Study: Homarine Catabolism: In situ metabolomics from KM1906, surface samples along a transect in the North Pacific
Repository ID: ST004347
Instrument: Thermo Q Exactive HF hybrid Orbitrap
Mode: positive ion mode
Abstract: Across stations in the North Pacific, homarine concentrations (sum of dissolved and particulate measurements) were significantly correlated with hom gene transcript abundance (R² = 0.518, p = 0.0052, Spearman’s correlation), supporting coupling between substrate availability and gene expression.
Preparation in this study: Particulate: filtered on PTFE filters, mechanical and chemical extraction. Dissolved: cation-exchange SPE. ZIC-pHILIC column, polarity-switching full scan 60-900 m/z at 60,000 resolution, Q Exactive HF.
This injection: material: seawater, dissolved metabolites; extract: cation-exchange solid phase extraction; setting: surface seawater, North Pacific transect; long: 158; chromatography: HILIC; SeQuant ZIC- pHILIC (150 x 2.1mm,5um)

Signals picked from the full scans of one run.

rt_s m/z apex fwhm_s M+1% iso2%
1267 130.065 1.6e4 18 - -
1268 198.950 1.6e4 9 - -
1269 414.836 1.8e4 22 - -
1271 141.139 1.7e4 78 - -
1271 362.928 1.7e4 4 - -
1274 398.913 1.9e4 47 - -
1274 108.045 2.0e4 9 - -
1274 333.056 1.8e4 60 - -
1274 86.097 1.7e4 21 - -
1275 85.051 4.6e4 17 - -
1275 159.022 3.4e4 15 - -
1275 137.057 2.6e4 12 - -
1275 70.041 2.6e4 19 - -
1275 181.939 2.6e4 27 - -
1275 97.051 2.4e4 21 - -
1275 213.077 2.2e4 20 - -
1275 82.066 1.7e4 32 - -
1275 84.045 1.7e4 55 - -
1275 144.081 1.7e4 31 - -
1276 475.893 1.8e4 16 - -
1276 126.091 1.7e4 14 - -
1277 506.852 2.2e4 76 - -
1277 148.112 2.1e4 48 - -
1277 334.090 1.8e4 29 - -
1277 99.044 1.7e4 34 - -
1277 218.984 1.7e4 50 - -
1278 113.046 2.0e4 19 - -
1278 392.960 1.8e4 13 - -
1278 125.060 1.6e4 14 - -
1278 108.056 1.6e4 52 - -
1279 213.160 1.8e4 25 - -
1280 358.918 1.8e4 25 - -
1280 421.873 1.7e4 13 - -
1281 227.246 2.0e4 43 - -
1282 153.127 1.9e4 80 - -
1283 236.898 1.6e4 23 - -
1283 192.138 1.6e4 15 - -
1285 152.082 1.7e4 32 - -
1286 340.268 1.6e4 30 - -
1287 157.086 1.9e4 34 - -
1287 146.925 1.8e4 33 - -
1287 381.880 1.6e4 39 - -
1289 276.921 1.7e4 123 - -
1292 228.105 1.8e4 72 - -
1292 138.091 1.8e4 24 - -
1293 294.972 1.9e4 36 - -
1294 104.107 1.6e4 23 - -
1294 373.946 1.6e4 68 - -
1296 77.039 5.1e4 43 - -
1297 300.928 1.7e4 24 - -
1297 170.154 1.7e4 17 - -
1297 101.079 1.6e4 24 - -
1298 81.070 1.7e4 92 - -
1300 356.279 2.3e4 16 - -
1304 370.982 2.0e4 51 - -
1304 184.170 1.7e4 43 - -
1305 273.960 1.6e4 20 - -
1306 552.871 1.7e4 18 - -
1307 358.918 1.6e4 22 - -
1311 179.064 1.6e4 7 - -
1312 164.107 1.6e4 8 - -
1312 390.964 1.6e4 18 - -
1313 198.944 1.9e4 18 - -
1314 140.107 1.8e4 7 - -
1314 156.102 1.7e4 13 - -
